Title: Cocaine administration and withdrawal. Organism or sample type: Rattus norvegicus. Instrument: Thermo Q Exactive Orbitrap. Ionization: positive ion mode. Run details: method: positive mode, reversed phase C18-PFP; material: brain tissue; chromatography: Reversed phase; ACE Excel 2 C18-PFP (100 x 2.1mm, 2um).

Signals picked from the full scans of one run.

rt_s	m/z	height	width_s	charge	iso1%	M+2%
169	663.5	3.0e4	4	-	-	-
169	208.1	2.7e4	5	-	-	-
169	682.2	8.5e4	2	-	-	-
169	207.0	6.8e4	2	-	-	-
169	683.1	6.0e4	5	-	-	-
169	194.0	6.0e4	3	-	-	-
169	697.6	5.9e4	4	-	-	-
169	768.6	5.2e4	6	-	-	-
169	693.2	5.2e4	4	1	41	-
169	675.0	4.4e4	3	-	-	-
169	555.7	4.1e4	5	-	-	-
169	556.7	3.9e4	2	-	-	-
169	212.2	3.9e4	4	-	-	-
169	614.9	3.9e4	3	-	-	-
169	950.7	3.8e4	2	-	-	-
169	867.7	3.7e4	6	-	-	-
169	521.7	3.4e4	4	-	-	-
169	523.7	3.3e4	2	-	-	-
169	211.0	3.2e4	5	-	-	-
169	680.0	1.0e5	3	-	-	-
169	339.2	5.5e4	3	-	-	-
169	568.7	4.8e4	3	-	-	-
169	797.1	4.6e4	4	1	53	-
169	760.9	3.3e4	3	-	-	-
169	333.2	3.0e4	2	-	-	-
169	276.3	2.9e4	2	-	-	-
170	574.0	1.1e5	2	1	42	-
170	399.3	7.4e4	2	-	-	-
170	890.9	4.6e4	5	-	-	-
170	271.1	4.3e4	3	-	-	-
170	846.2	4.1e4	3	-	-	-
170	486.8	3.2e4	2	-	-	-
170	462.1	3.1e4	4	-	-	-
170	476.0	7.3e4	2	1	50	15
170	509.4	5.3e4	5	-	-	-
170	637.9	5.3e4	2	-	-	-
170	751.8	4.8e4	4	-	-	-
170	759.9	2.9e4	3	-	-	-
170	736.1	2.8e4	4	-	-	-
171	861.1	7.9e4	4	-	-	-
171	860.3	6.5e4	5	-	-	-
171	693.7	4.3e4	6	-	-	-
171	594.3	1.2e5	3	-	-	-
171	657.6	6.7e4	3	-	-	-
171	829.3	5.2e4	7	-	-	-
171	437.6	4.6e4	3	-	-	-
171	900.7	3.9e4	2	-	-	-
171	898.2	2.8e4	2	-	-	-
171	860.7	1.1e5	4	-	-	-
171	789.9	1.0e5	4	-	-	-
171	717.4	8.6e4	4	1	33	-
171	760.5	6.6e4	3	-	-	-
171	615.3	5.8e4	2	1	45	-
171	623.7	5.3e4	2	-	-	-
171	728.7	5.1e4	4	-	-	-
171	829.9	4.6e4	2	-	-	-
171	508.3	4.2e4	4	-	-	-
171	646.6	4.1e4	2	-	-	-
171	173.1	4.0e4	10	-	-	-
171	630.4	3.6e4	5	-	-	-
171	521.3	3.2e4	3	-	-	-
171	692.8	3.2e4	5	-	-	-
171	278.2	3.0e4	2	-	-	-
171	542.3	2.8e4	3	-	-	-
172	546.8	1.2e5	2	1	25	-
172	822.5	1.1e5	2	1	50	-
172	809.3	8.9e4	2	-	-	-
172	667.8	8.4e4	3	-	-	-
172	474.1	8.3e4	3	-	-	-
172	658.0	8.1e4	3	-	-	-
172	445.2	6.7e4	2	1	41	-
172	314.2	6.6e4	2	-	-	-
172	888.2	5.3e4	6	1	59	-
172	456.6	4.9e4	2	-	-	-
172	676.9	4.8e4	4	-	-	-
172	695.0	4.0e4	8	1	72	-
172	838.3	3.9e4	1	-	-	-
172	847.1	3.8e4	4	-	-	-
172	631.5	3.1e4	2	-	-	-
172	859.3	2.9e4	4	-	-	-
172	887.9	7.0e4	3	-	-	-
172	645.7	5.8e4	3	-	-	-
172	658.4	5.5e4	6	-	-	-
172	518.6	5.2e4	2	-	-	-
172	835.0	4.2e4	5	-	-	-
172	505.8	4.0e4	5	-	-	-
172	560.5	4.0e4	3	-	-	-
172	715.2	3.9e4	3	-	-	-
172	685.2	3.5e4	3	1	52	-
172	508.9	3.1e4	2	-	-	-
172	692.0	2.9e4	4	-	-	-
173	654.4	1.2e5	2	-	-	-
173	373.1	9.4e4	4	-	-	-
173	789.1	9.3e4	4	-	-	-
173	500.5	9.3e4	2	-	-	-
173	666.6	8.8e4	2	-	-	-
173	665.3	6.5e4	4	-	-	-
173	661.5	5.0e4	2	-	-	-
173	634.1	4.6e4	2	-	-	-
173	720.7	3.1e4	2	-	-	-
